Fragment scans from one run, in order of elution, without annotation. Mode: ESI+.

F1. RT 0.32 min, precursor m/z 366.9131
Ion m/z: 62.9822,80.9481,82.9451,96.9221,98.9191,103.0132,132.9872,135.0029,140.0682,143.0316,156.9349,162.0496,164.9201,174.9447,177.0249,177.0608,191.0404,191.0765,192.0432,194.0223,201.0601,202.1738,203.0526,204.0630,210.9883,216.9546,236.9985,246.0732
abundance: 67,243,70,67,80,81,690,620,163,229,72,58,134,242,300,79,595,72,57,999,71,65,59,155,78,51,724,306

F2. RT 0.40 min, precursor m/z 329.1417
Ion m/z: 62.9822,80.9481,82.9450,135.0029,141.0483,149.0186,176.0659,177.0697,182.9940,201.0055,225.0698,242.9503,284.1419
abundance: 41,42,35,127,41,510,999,37,82,102,40,31,54

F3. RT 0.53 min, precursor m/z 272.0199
Ion m/z: 70.0654,84.9597,116.0710,161.0119,192.9112,227.1021,238.9146,244.0502,248.8999,266.9095,272.0201
abundance: 70,225,114,70,216,131,75,87,64,69,999

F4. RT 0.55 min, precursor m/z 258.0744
Ion m/z: 56.9653,80.9479,86.0966,104.1069,124.9998,128.0014,140.0682,146.0123,154.9687,164.0229,174.0069,182.0342,184.0730,190.0441,192.0185,200.0603,218.0703,228.0546,236.0809,240.0553
abundance: 42,40,49,999,97,42,56,219,39,636,49,125,34,40,48,42,399,200,46,39

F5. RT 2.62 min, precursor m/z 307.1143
Ion m/z: 51.9730,109.1012,130.0498,142.0196,307.1151
abundance: 53,58,81,61,999

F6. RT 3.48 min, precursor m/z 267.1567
Ion m/z: 59.0228,69.0339,83.0858,93.0700,119.0492,121.0651,135.0801,226.8907,236.0751,267.1564
abundance: 50,120,71,81,70,90,63,77,115,999

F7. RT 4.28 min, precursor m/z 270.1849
Ion m/z: 69.0701,77.9500,82.0365,84.9599,89.0029,135.0029,140.0684,237.1492,252.2326,253.1432,270.1849
abundance: 10,13,12,12,13,258,17,14,17,15,999

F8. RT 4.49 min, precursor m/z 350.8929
Ion m/z: 51.0477,55.9425,86.0091,90.9767,111.0804,227.2018,238.0851,254.9148,280.7301,282.9055,294.1517
abundance: 44,55,52,999,59,133,92,59,66,87,65

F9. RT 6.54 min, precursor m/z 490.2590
Ion m/z: 63.0475,90.9767,97.9846,115.9103,117.0697,120.9659,122.0273,164.0376,181.0817,198.8904,327.2285,327.2883,429.2381,440.0592,447.2475,448.2537,452.3621
abundance: 36,88,43,38,52,49,318,166,39,46,67,304,217,42,999,51,47

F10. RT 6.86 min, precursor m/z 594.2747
Ion m/z: 67.0442,104.1071,124.9380,167.9798,184.0744,465.2355,526.2882
abundance: 47,303,95,520,75,957,999

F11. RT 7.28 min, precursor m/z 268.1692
Ion m/z: 90.9767,158.9646,224.1072,225.1105,239.1295,252.1361,268.1696
abundance: 471,129,999,34,41,48,608

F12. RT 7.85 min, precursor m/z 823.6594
Ion m/z: 86.0965,124.9999,146.9818,184.0734,185.0763
abundance: 260,59,197,999,47
